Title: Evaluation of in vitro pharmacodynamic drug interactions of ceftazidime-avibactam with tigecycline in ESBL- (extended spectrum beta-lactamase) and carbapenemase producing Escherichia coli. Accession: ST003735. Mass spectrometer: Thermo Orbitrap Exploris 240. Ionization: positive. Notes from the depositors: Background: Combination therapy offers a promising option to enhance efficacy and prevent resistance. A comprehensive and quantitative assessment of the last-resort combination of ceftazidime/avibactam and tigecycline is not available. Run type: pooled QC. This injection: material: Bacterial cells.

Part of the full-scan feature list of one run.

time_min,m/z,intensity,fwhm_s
14.41,120.065,1.8e6,22
14.41,652.820,1.0e6,10
14.41,328.063,8.7e5,6
14.41,275.207,8.4e5,19
14.43,86.096,5.3e6,7
14.43,669.327,1.2e6,16
14.44,90.055,2.6e6,14
14.44,447.230,1.2e6,6
14.46,699.851,7.9e5,12
14.46,263.148,5.3e5,5
14.48,246.156,6.6e5,6
14.48,613.329,5.4e5,26
14.49,391.193,2.2e6,9
14.49,322.708,1.5e6,8
14.49,89.107,1.4e6,3
14.49,590.806,9.9e5,13
14.51,132.102,5.8e6,10
14.51,360.199,2.8e6,6
14.51,70.065,2.5e6,15
14.51,319.172,1.0e6,6
14.51,419.237,6.5e5,7
14.51,793.502,5.8e5,6
14.52,190.618,3.3e6,11
14.52,269.161,6.2e5,14
14.54,397.238,9.8e5,12
14.55,208.652,5.2e6,10
14.57,89.107,3.8e6,7
14.57,551.303,2.6e6,5
14.57,150.058,2.1e6,7
14.57,314.098,1.5e6,10
14.57,84.079,5.8e5,7
14.58,305.158,1.6e6,7
14.58,277.152,9.6e5,6
14.58,259.129,8.6e5,7
14.60,251.166,8.6e5,7
14.60,298.137,6.7e5,7
14.63,639.812,1.1e6,12
14.63,531.324,9.8e5,16
14.65,266.166,1.6e6,16
14.65,222.656,1.0e6,7
14.66,218.150,5.3e6,6
14.66,130.086,2.1e6,31
14.66,216.134,1.3e6,6
14.68,147.113,5.9e6,16
14.68,276.166,2.7e6,6
14.68,150.058,2.1e6,12
14.68,235.142,9.2e5,6
14.69,363.187,8.1e5,7
14.71,291.166,1.0e6,8
14.71,257.053,6.0e5,8
14.72,333.177,6.0e5,9
14.72,225.144,5.5e5,7
14.72,471.329,5.5e5,9
14.75,494.246,8.9e5,13
14.75,427.095,8.3e5,7
14.75,252.163,6.4e5,6
14.75,402.209,6.2e5,8
14.77,275.171,3.4e6,7
14.77,503.318,9.0e5,8
14.77,828.401,8.6e5,14
14.78,303.177,2.4e6,7
14.78,388.292,1.1e6,8
14.78,510.216,5.5e5,7
14.80,166.086,3.6e6,25
14.81,132.102,5.8e6,16
14.81,248.160,4.1e6,6
14.81,316.690,2.5e6,9
14.81,632.372,6.1e5,10
14.83,90.055,2.3e6,19
14.85,719.854,2.0e6,12
14.85,287.148,7.8e5,9
14.86,262.140,5.2e6,6
14.86,433.204,7.2e5,7
14.86,573.288,6.7e5,8
14.88,290.146,5.8e6,7
14.88,416.298,1.8e6,8
14.88,208.652,1.6e6,8
14.88,480.239,1.1e6,13
14.88,294.677,5.7e5,7
14.89,70.065,2.3e6,21
14.89,374.276,1.6e6,7
14.91,150.058,2.1e6,8
14.91,217.118,1.2e6,6
14.91,84.081,9.2e5,16
14.91,235.142,6.3e5,6
14.91,119.118,6.1e5,7
14.91,377.166,5.9e5,7
14.91,405.198,5.6e5,7
14.92,513.272,6.8e5,10
14.92,431.236,5.8e5,6
14.95,445.313,6.8e5,8
14.98,90.055,2.3e6,7
14.98,150.058,1.9e6,4
14.98,261.156,9.8e5,6
14.98,436.733,9.3e5,13
14.98,289.162,7.0e5,6
14.98,390.209,5.6e5,6
15.00,361.183,2.5e6,6
15.03,199.131,7.4e5,8
15.05,132.102,5.7e6,16
15.08,333.177,5.6e5,6
15.09,86.096,4.1e6,8
15.09,166.086,3.4e6,10
15.09,70.065,2.3e6,17
15.09,150.058,2.0e6,43
15.09,84.080,5.9e5,4
15.11,304.161,6.0e6,6
15.11,90.055,2.3e6,6
15.11,434.177,8.6e5,6
15.11,315.700,8.0e5,8
15.11,281.151,7.4e5,7
15.12,187.108,1.4e6,6
15.15,174.135,3.6e6,6
15.15,363.187,6.8e5,6
15.17,90.055,2.2e6,5
15.18,325.160,9.6e5,6
15.18,391.182,6.8e5,7
15.20,130.086,1.5e6,30
15.20,555.288,6.9e5,12
15.20,349.171,5.2e5,5
15.21,132.102,5.5e6,7
15.21,118.086,2.4e6,6
15.21,72.081,1.9e6,6
15.21,290.146,6.4e5,6
15.24,166.086,3.3e6,5
15.24,120.065,1.5e6,35
15.24,732.352,1.0e6,21
15.24,146.129,6.9e5,3
15.26,194.649,1.7e6,8
15.26,488.571,8.9e5,22
15.31,118.086,2.4e6,15
15.32,146.129,2.6e6,6
15.32,90.055,2.1e6,17
15.32,473.344,1.4e6,9
15.34,132.102,5.2e6,7
15.34,147.113,3.4e6,23
15.34,70.065,2.2e6,11
15.34,732.854,6.9e5,23
15.35,86.096,3.7e6,20
15.37,262.151,1.1e6,7
15.37,494.246,8.9e5,7
15.37,489.339,6.9e5,8
15.38,517.334,2.0e6,8
15.38,499.754,7.1e5,18
15.40,259.171,6.3e5,8
15.42,166.086,3.4e6,20
15.42,383.240,1.9e6,8
15.42,222.656,5.6e5,12
15.45,72.081,1.8e6,27
15.45,436.714,9.2e5,13
15.45,433.229,7.1e5,9
15.45,528.775,5.4e5,14
15.46,234.145,3.8e6,6
15.46,703.018,7.8e5,21
15.48,555.264,7.5e5,14
15.48,832.391,5.5e5,15
15.52,462.256,1.9e6,10
15.52,555.598,7.4e5,14
15.52,558.275,5.8e5,8
15.54,273.048,1.2e6,9
15.54,703.352,8.2e5,22
15.55,70.065,2.2e6,10
15.55,208.652,7.5e5,11
15.57,215.648,1.7e6,7
15.57,416.298,1.1e6,10
15.58,381.224,1.0e6,7
15.65,132.102,5.5e6,8
15.65,194.649,2.6e6,4
15.65,547.290,9.7e5,12
15.66,120.065,1.6e6,7
15.66,293.135,6.4e5,7
15.68,118.086,2.3e6,6
15.68,618.807,7.8e5,12
15.68,250.122,6.5e5,6
15.68,557.285,5.8e5,12
15.69,582.299,4.3e6,13
15.69,86.096,3.6e6,6
15.71,90.055,2.2e6,16
15.71,704.849,6.2e5,12
15.72,70.065,2.3e6,9
15.74,582.800,2.5e6,12
15.75,186.136,5.3e6,8
15.77,147.113,2.6e6,13
15.77,117.074,8.2e5,188
15.78,166.086,3.3e6,14
15.78,201.645,1.5e6,6
15.80,402.282,2.5e6,7
15.81,458.727,5.5e5,8
15.86,70.065,2.1e6,6
15.91,187.642,6.1e6,4
15.92,179.128,2.3e6,4
15.94,526.298,4.7e6,8
15.94,263.653,1.2e6,8
15.94,271.661,6.2e5,7
15.95,132.102,5.8e6,23
15.95,86.096,3.7e6,13
15.95,118.086,2.5e6,18
15.95,74.060,6.7e5,32
15.97,84.081,7.3e5,53
15.97,374.288,6.5e5,7
